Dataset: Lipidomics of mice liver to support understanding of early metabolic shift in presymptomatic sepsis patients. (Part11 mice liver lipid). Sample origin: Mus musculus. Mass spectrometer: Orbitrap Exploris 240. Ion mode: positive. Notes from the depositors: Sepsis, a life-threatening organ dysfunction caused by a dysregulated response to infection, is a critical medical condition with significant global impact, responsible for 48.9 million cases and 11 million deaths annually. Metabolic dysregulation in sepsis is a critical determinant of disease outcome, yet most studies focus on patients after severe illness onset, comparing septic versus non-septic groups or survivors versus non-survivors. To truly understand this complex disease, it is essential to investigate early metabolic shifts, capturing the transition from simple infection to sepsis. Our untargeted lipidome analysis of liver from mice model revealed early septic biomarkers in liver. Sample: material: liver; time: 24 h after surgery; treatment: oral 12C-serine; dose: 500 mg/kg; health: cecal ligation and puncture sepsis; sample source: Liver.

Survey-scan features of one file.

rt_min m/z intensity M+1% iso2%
15.77 238.099 1.2e5 - -
15.78 951.741 1.1e6 65 24
15.78 1002.848 1.1e6 - -
15.78 932.769 3.5e5 46 -
15.78 1004.859 3.4e5 - -
15.78 979.843 3.0e5 - -
15.78 701.526 2.2e5 - -
15.80 997.803 2.9e5 83 -
15.80 628.195 1.6e5 - -
15.80 453.343 1.5e5 - -
15.80 243.942 1.2e5 - -
15.81 637.017 3.7e5 78 -
15.81 965.700 3.6e5 - -
15.81 992.730 2.4e5 - -
15.81 332.331 1.8e5 - -
15.81 672.411 1.7e5 - -
15.81 789.575 1.5e5 - -
15.82 970.784 1.0e6 65 -
15.82 949.726 4.9e5 68 -
15.82 978.762 2.9e5 - -
15.82 258.098 2.9e5 - -
15.82 368.425 1.9e5 - -
15.82 892.541 1.9e5 - -
15.82 753.062 1.7e5 - -
15.83 934.672 4.1e5 69 -
15.83 1001.836 3.2e5 - -
15.83 554.176 1.9e5 - -
15.83 514.395 1.8e5 - -
15.83 391.285 1.3e5 - -
15.84 972.800 9.5e5 90 -
15.84 911.783 7.9e5 - -
15.84 721.206 4.3e5 - -
15.84 933.669 3.6e5 - -
15.84 993.735 2.6e5 - -
15.84 710.393 2.4e5 - -
15.85 764.569 3.6e5 - -
15.85 556.442 2.7e5 - -
15.85 245.100 1.9e5 - -
15.85 470.369 1.8e5 - -
15.87 868.739 1.0e6 59 -
